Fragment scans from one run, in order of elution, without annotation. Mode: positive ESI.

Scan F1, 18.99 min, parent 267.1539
s over 30%	100.9336,108.9562,109.0961,119.0878,120.0945,123.0853,158.1029,207.0899
m 5 to 30%	120.0094,120.9555,125.0636,134.8936,177.0558,184.0750

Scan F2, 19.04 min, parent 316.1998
s over 30%	105.0686,107.0848,110.9823,111.0459,113.0572,122.1012,134.8906,135.1195,139.0795,162.8335,185.1136,191.0942,210.1541,215.1263

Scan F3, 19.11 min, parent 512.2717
s over 30%	121.0996,123.0916,135.1139,145.0998,157.0941,171.1146,183.1087,185.0880,185.1342,197.1359,201.1324,211.1441,253.1819,309.1885

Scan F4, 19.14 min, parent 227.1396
s over 30%	107.0867,108.9837,144.9576
m 5 to 30%	100.9347,100.9617,105.0663,111.0739,113.9639,116.0652,120.9527,123.0807,124.0502,130.0633,155.0594

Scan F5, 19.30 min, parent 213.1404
s over 30%	100.9296,109.0608,115.0516,116.0475,123.0789,127.0272,131.1136,131.9286,136.0544,144.0708,165.0138
m 5 to 30%	109.0945,122.9526,130.0435

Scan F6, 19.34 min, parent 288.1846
s over 30%	100.9298,109.0630,109.0870,118.9420,119.0830,121.0950,144.9829,145.0630,162.1082,191.9291
m 5 to 30%	121.0238,140.9533,144.9054,193.1336

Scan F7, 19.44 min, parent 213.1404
s over 30%	111.0369,118.0539,119.0815,120.9583,123.0776,129.0644,131.0476,131.0679,134.8988,140.9587,152.8955,156.0785,169.0956,186.1257

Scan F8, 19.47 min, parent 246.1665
s over 30%	100.9291,105.0681,107.0870,109.0616,111.0593,112.0766,117.0733,119.0841,122.9692,123.0232,123.0462,123.0778,128.0753
m 5 to 30%	129.8714

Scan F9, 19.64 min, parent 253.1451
s over 30%	105.0665,107.0876,109.0639,110.0634,111.0458,119.0884,123.0829,129.0691,131.0815,144.9653,145.0970,149.1126,161.0313,172.9558

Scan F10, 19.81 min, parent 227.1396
s over 30%	108.9847,144.9581
m 5 to 30%	100.9306,100.9532,105.0683,107.0834,109.0325,109.0651,109.1038,130.0670,134.8881,148.8985,172.0455,172.9564

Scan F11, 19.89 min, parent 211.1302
s over 30%	103.0572,107.0819,109.0644,109.0975,117.0718,128.0596,134.0238,134.8902,141.0568,148.1155,159.1143,182.0966,185.1218,197.1062

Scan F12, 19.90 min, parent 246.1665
s over 30%	100.9320,105.0663,107.0834,108.9136,109.0647,115.0551,119.0850,120.0886,135.0801,145.0889,165.0621
m 5 to 30%	115.9768,123.0329,134.0875

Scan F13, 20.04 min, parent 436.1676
s over 30%	283.1191,311.1413
m 5 to 30%	225.0775,254.0801,255.1164,256.1208,258.0910,282.1092,283.2122,284.1238,299.1144,300.1125,365.0884,366.0919

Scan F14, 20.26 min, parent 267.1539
s over 30%	107.0436,108.0763,109.0602,109.1035,116.9940,118.9152,119.0907,123.0828,130.0281,131.0881,133.1004,136.9279,137.0925,149.0974

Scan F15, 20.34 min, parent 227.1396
s over 30%	105.0710,108.9845,109.0721,144.9582
m 5 to 30%	100.9277,100.9489,107.0835,111.0399,119.0731,134.8913,135.0798,158.0947,159.1068,172.9501

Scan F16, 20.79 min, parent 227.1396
s over 30%	100.9290,100.9610,104.9560,105.0690,107.0849,108.9847,144.9584
m 5 to 30%	109.0642,114.9528,121.0941,131.0848,151.1084,172.9540,173.0841

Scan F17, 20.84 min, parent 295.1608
s over 30%	105.0689,109.0662,109.0973,119.0898,120.0892,123.0809,124.0774,127.9736,135.0815,135.1219,137.0940,139.0732,159.0829,199.1103

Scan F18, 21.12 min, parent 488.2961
s over 30%	125.0284,171.0750,178.0254,209.1030,252.9321,267.9605,277.7990,293.7740,332.7675,352.7748,377.2430,393.4758,414.2623,423.2845

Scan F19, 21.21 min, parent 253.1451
s over 30%	144.9585,172.9525
m 5 to 30%	105.0674,108.9834,109.0645,115.0521,116.0674,116.9899,119.0814,123.0836,128.0561,133.0967,141.0680,173.0282

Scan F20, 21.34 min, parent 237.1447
s over 30%	100.9949,103.0472,105.0140,105.0684,123.0488,123.0769
m 5 to 30%	104.0226,107.0764,115.0572,116.9971,124.0855,131.0282,132.0520,145.0823

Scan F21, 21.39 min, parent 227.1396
s over 30%	100.9483,108.9833,144.9586
m 5 to 30%	105.0635,106.0690,108.0598,109.0990,115.0525,120.0824,123.0798,123.1121,134.8986,149.9942,172.9523

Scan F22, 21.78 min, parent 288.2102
s over 30%	102.9970,105.0685,107.0826,109.0976,114.9822,115.0549,119.0876,121.0606,121.0990,128.0672,134.0951,153.0883,159.1084,191.8795

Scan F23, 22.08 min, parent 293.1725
s over 30%	105.0673,107.0846,109.0571,111.0820,118.9212,119.0785,122.9812,123.0790,131.0878,135.0521,148.9212,152.9001,162.0534,176.0873

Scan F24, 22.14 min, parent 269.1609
s over 30%	100.9327,105.0732,107.0851,109.0691,111.0430,119.0899,121.0994,122.1061,122.9790,123.0792,130.0769,133.1028,135.0922,152.1141

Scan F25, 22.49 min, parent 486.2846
s over 30%	102.1282,105.0671,111.0460,237.1655,246.1383,252.1712,279.1619,283.1280,283.1744,308.2464,309.1961,411.2361,422.2368,486.2901

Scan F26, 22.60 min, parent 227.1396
s over 30%	100.9387,103.0582,105.0737,107.0841,108.9844,109.0650,109.0986,119.0771,123.0801,144.0771,144.9582
m 5 to 30%	101.9602,112.8967,121.0987

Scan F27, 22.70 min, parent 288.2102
s over 30%	105.0687,109.0616,109.1000,111.0756,119.0884,120.0882,121.0996,123.1104,133.1024,147.1262,149.1351,149.9943,152.0744,163.0636

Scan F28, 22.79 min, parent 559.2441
s over 30%	131.0826,438.2094,439.2126,451.2057,477.1902,502.2537,518.2127
m 5 to 30%	159.1103,263.1498,361.1455,369.1252,456.2194,464.1829,482.2037

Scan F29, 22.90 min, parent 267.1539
s over 30%	108.0792,109.0682,116.9936,118.9202,119.0848,121.1017,123.0805,133.9225,134.8925,135.8676,137.0585,148.0680,151.0703,160.9629

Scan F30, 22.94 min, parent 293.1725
s over 30%	100.9610,105.0690,107.0799,118.9251,130.0715,132.0819,149.0620,150.0205,156.0858,157.0406,158.0724,158.0934,164.1147,171.1115

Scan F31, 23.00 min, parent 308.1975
s over 30%	196.1300
m 5 to 30%	101.0591,105.0714,107.0639,113.9841,123.0597,152.0718,153.0518,155.0794,158.0982,164.8730,170.0980,197.1367,293.0757

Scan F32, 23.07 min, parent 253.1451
s over 30%	108.9831,144.9624,172.9579
m 5 to 30%	105.0694,116.0679,116.9936,121.0644,122.0872,123.0766,124.0804,129.0675,130.0722,142.9920,206.0880

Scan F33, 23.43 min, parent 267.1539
s over 30%	105.0735,106.0705,108.0773,118.9193,119.0831,122.1008,123.0873,125.0906,132.8970,135.0426,139.0681,139.0885,152.0835,152.9101

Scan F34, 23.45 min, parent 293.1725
s over 30%	105.0320,123.0783
m 5 to 30%	105.0658,109.0778,111.0496,111.0801,123.0410,130.9203,135.0338,136.9306,148.9175,155.0807,172.0362,176.0629

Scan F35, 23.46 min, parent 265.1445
s over 30%	105.0646,117.0017,119.0816,120.9102,123.0790,130.0754,152.0595,153.0699
m 5 to 30%	100.9221,107.0932,109.0623,111.0429,118.9234,161.0833

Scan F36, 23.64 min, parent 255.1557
s over 30%	135.0804,144.9606,172.9560
m 5 to 30%	105.0716,107.0863,108.9827,136.0844,145.9655,146.9548,173.0530,173.9577,174.9524
w up to 5%	120.9527,122.0742

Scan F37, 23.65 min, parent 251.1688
s over 30%	105.0795,111.0832,119.0841,121.0979,125.0908,128.0590,134.8871,135.0770,137.1006,147.0801
m 5 to 30%	119.0117,121.0638,148.0481,152.9028

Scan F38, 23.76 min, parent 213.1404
s over 30%	100.9331,102.9805,106.0060,107.0698,109.0641,120.9617,122.0724,127.0158,131.9311,133.9284,135.0161
m 5 to 30%	114.9464,128.0675,152.0024

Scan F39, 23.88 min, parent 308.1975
s over 30%	108.0892,109.0657,120.9926,121.1004,128.9447,129.9815,135.0786,160.9070,196.1308
m 5 to 30%	122.0888,131.0764,153.0654,159.1133,197.1385

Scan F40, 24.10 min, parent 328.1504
s over 30%	105.0658,107.0837,111.0434,111.0719,119.0816,123.0797,128.8699,134.0936,141.0448,157.0046,171.1069,206.9158,231.0654,285.1632

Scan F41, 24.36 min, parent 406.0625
s over 30%	110.9779,113.9589,121.0932,123.9827,124.9920,126.9451,127.1084,138.0088,200.1564,299.1103
m 5 to 30%	101.0773,109.0653,123.0506,123.1148

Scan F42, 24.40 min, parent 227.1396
s over 30%	100.9297,105.0666,107.0830,108.9832,109.0616,109.0938,144.9620,172.9503
m 5 to 30%	110.9509,119.0792,129.0701,142.0676,158.0998,178.8044

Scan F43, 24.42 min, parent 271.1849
s over 30%	100.9326,101.0582,105.0661,107.0833,109.0994,111.0466,121.0993,129.0645,131.0804,135.0772,138.9595,149.1270,172.9556
m 5 to 30%	150.0913

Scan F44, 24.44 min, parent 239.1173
s over 30%	105.0688,110.0949,123.0823,128.0655,136.0502,155.1180,168.0638,226.0819
m 5 to 30%	100.9314,129.0651,130.0283,139.0505,183.0458,186.0622

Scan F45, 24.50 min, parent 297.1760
s over 30%	105.0318,105.0682,107.0844,110.9858,111.0353,111.0855,119.0889,123.0775,124.0823,131.0881,135.1109,137.0916,154.0787,201.0287

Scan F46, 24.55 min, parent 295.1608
s over 30%	105.0727,106.0294,107.0829,119.0894,121.0731,123.0798,135.0784,137.0922,177.1127,210.1044
m 5 to 30%	118.0716,148.1091,149.9788,178.0622

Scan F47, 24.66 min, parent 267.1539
s over 30%	105.0677,109.1038,111.0434,111.0758,114.9968,115.0509,118.9186,119.0084,119.0826,123.0755,133.1025,142.0698,145.0921,201.0797

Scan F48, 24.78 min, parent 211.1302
s over 30%	103.0529,105.0671,107.0569,107.0783,120.0408,134.9941,140.0448
m 5 to 30%	100.9240,111.0475,119.0462,119.9840,134.8930,166.0634,172.9475

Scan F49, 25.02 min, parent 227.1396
s over 30%	100.9395,100.9967,105.0693,107.0792,108.9856,120.9968,123.0787,144.9612,146.0894
m 5 to 30%	119.0824,145.0581,149.0838,153.0847,184.1155

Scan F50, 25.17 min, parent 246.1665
s over 30%	105.0678,107.0821,109.0804,119.0813,121.0938,123.0843,125.0962,128.0586,129.0578,142.0739,145.0667,146.0959,160.1004,181.0612

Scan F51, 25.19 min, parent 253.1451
s over 30%	144.9597,172.9553
m 5 to 30%	105.0679,108.9847,109.0621,109.0984,111.0793,116.9969,119.0859,129.0662,135.0769,139.0734,145.0210,145.0679

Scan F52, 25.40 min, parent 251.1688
s over 30%	103.0073,105.0260,105.0694,107.0593,109.0653,115.0568,116.9959,117.0658,119.0820,134.9983,135.1104
m 5 to 30%	103.0505,134.0998,184.1073

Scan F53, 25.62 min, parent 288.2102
s over 30%	100.9250,107.0823,109.0643,109.1138,111.0743,121.0950,135.0849,142.0722,147.1186,149.0947
m 5 to 30%	105.0388,133.1033,145.0788,149.1284

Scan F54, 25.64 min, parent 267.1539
s over 30%	105.0671,107.0887,109.0683,122.1052,122.9792,123.0763,123.1143,131.0799,136.9236,141.0626,147.1151,149.1046,161.0959,193.0728

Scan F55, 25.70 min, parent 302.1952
s over 30%	107.0442,107.0778,116.0474,116.0647,133.1034,143.0733,146.9498,150.0872,151.0797,153.8966,160.1152,172.9496,173.0947,222.9361

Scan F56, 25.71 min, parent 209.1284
s over 30%	105.0340,109.0686,118.0608,123.0527,145.0685,147.0504,167.0718,182.0695
m 5 to 30%	100.9977,120.0730,121.0986,130.8888,140.0486,152.0567

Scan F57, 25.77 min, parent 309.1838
s over 30%	104.0510,107.0874,115.0717,119.0820,121.0583,122.0963,123.0791,133.0943,133.9070,144.0780,149.0929,160.9132,182.9089,197.1260

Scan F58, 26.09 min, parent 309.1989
s over 30%	105.0730,107.0841,109.0993,123.0772,130.0769,131.0880,144.9097,155.0848,169.0966,187.0686
m 5 to 30%	110.0669,118.9196,151.0359,192.9916

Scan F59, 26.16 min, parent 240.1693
s over 30%	100.0364,105.0712,108.0497,110.0983,111.0695,116.0583,119.0846,121.0976,123.0775,129.0660,155.1230,159.1121,161.0589,195.1433

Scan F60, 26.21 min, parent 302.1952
s over 30%	109.0600,113.0584,117.0664,120.0416,121.0537,121.1046,123.0809,123.9472,135.0819,139.0017,172.9579,173.9494,180.0871,190.9012

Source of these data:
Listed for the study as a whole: rat, mouse
Acquired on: 6530 QTOF/MS
Preparation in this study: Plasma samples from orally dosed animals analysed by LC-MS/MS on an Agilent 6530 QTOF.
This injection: material: plasma; time: 4 h
Project: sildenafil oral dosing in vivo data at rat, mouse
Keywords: sildenafil, in vivo, oral dosing, rat, mouse
Repository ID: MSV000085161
